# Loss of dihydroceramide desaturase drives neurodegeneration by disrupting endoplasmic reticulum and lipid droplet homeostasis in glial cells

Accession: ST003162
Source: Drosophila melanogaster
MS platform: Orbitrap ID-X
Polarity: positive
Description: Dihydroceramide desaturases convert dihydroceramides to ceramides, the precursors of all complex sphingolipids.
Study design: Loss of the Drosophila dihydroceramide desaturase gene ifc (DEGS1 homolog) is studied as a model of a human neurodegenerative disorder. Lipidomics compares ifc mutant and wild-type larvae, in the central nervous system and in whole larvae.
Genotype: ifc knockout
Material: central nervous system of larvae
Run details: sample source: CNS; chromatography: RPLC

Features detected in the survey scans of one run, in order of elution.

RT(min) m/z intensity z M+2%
15.73 875.648 2.3e5 - -
15.73 1253.846 1.8e5 1 -
15.73 1215.768 1.3e5 1 -
15.73 1266.874 8.8e4 1 62
15.73 763.596 8.3e4 - -
15.73 1451.078 6.6e4 - -
15.73 813.534 6.2e4 - -
15.73 1479.546 5.7e4 - -
15.73 1441.517 4.6e4 - -
15.73 805.642 4.5e4 1 -
15.73 911.469 4.1e4 - -
15.73 1429.524 4.1e4 - -
15.73 1152.772 4.0e4 2 -
15.73 709.983 4.0e4 - -
15.74 1452.013 6.7e4 - -
15.75 772.585 2.1e5 - -
15.75 866.471 2.1e5 - -
15.75 728.462 1.2e5 1 -
15.75 794.591 1.0e5 - -
15.75 734.544 6.9e4 - -
15.75 1236.828 4.5e4 - -
15.75 1491.040 3.9e4 - -
15.75 774.592 3.9e4 - -
15.75 766.559 2.3e5 - -
15.75 632.529 5.5e4 - -
15.75 771.514 4.3e4 - -
15.75 797.445 4.1e4 - -
15.76 735.474 1.8e5 - -
15.76 1402.991 1.7e5 1 -
15.76 1451.507 6.7e4 - -
15.76 904.419 5.9e4 - -
15.76 764.599 4.6e4 - -
15.76 298.347 4.0e4 - -
15.76 773.588 9.7e4 - -
15.76 432.388 4.4e4 - -
15.77 706.598 1.8e5 1 -
15.77 867.474 9.5e4 - -
15.77 720.614 7.4e4 1 -
15.77 1423.969 6.5e4 1 -
15.77 692.582 4.5e4 - -
15.78 666.558 5.4e4 - -
15.78 556.530 4.0e4 - -
15.78 720.554 8.7e4 1 -
15.78 796.441 8.5e4 - -
15.78 775.463 7.8e4 - -
15.78 638.526 6.9e4 - -
15.78 802.458 6.3e4 1 -
15.78 1476.091 5.4e4 - -
15.78 820.451 5.0e4 - -
15.78 917.485 4.8e4 - -
15.78 926.400 4.3e4 - -
15.79 888.453 2.1e5 1 -
15.79 791.449 5.6e4 1 -
15.79 736.477 5.6e4 - -
15.79 641.475 5.5e4 - -
15.80 910.435 1.4e5 1 -
15.80 797.466 6.8e4 - -
15.80 830.629 4.2e4 - -
15.80 932.417 7.4e4 - -
15.80 1475.087 6.9e4 - -
15.81 819.448 1.0e5 - -
15.81 728.522 7.2e4 1 -
15.81 868.537 4.6e4 - -
15.81 1030.453 3.9e4 1 -
15.83 770.614 2.3e5 1 15
15.83 891.545 1.1e5 - -
15.83 785.545 4.8e4 - -
15.83 954.399 4.2e4 - -
15.83 220.935 1.0e5 - -
15.83 982.531 9.8e4 1 -
15.83 1474.083 8.6e4 - -
15.83 1004.513 6.5e4 1 -
15.83 802.559 5.5e4 1 -
15.83 418.881 5.2e4 - -
15.83 864.526 5.1e4 - -
15.83 396.899 4.2e4 - -
15.84 255.945 4.0e4 - -
15.85 784.542 8.9e4 - -
15.85 242.917 6.7e4 - -
15.85 874.555 5.9e4 1 -
15.85 808.573 1.0e5 - -
15.86 460.269 1.5e5 - -
15.86 872.693 4.1e4 - -
15.86 885.705 5.6e4 - -
15.86 1428.002 5.4e4 1 -
15.87 745.557 5.3e4 - -
15.88 1407.024 1.1e5 1 -
15.88 788.597 6.8e4 - -
15.88 844.644 5.2e4 - -
15.88 871.690 7.3e4 - -
15.88 886.708 4.0e4 - -
15.89 790.611 6.0e4 - -
15.89 752.543 5.4e4 - -
15.90 1406.021 1.2e5 - -
15.90 822.541 7.4e4 - -
15.90 876.532 5.3e4 - -
15.90 1477.003 1.1e5 - -
15.90 744.554 1.0e5 - -
15.90 793.575 6.2e4 - -
15.90 996.604 4.1e4 1 -
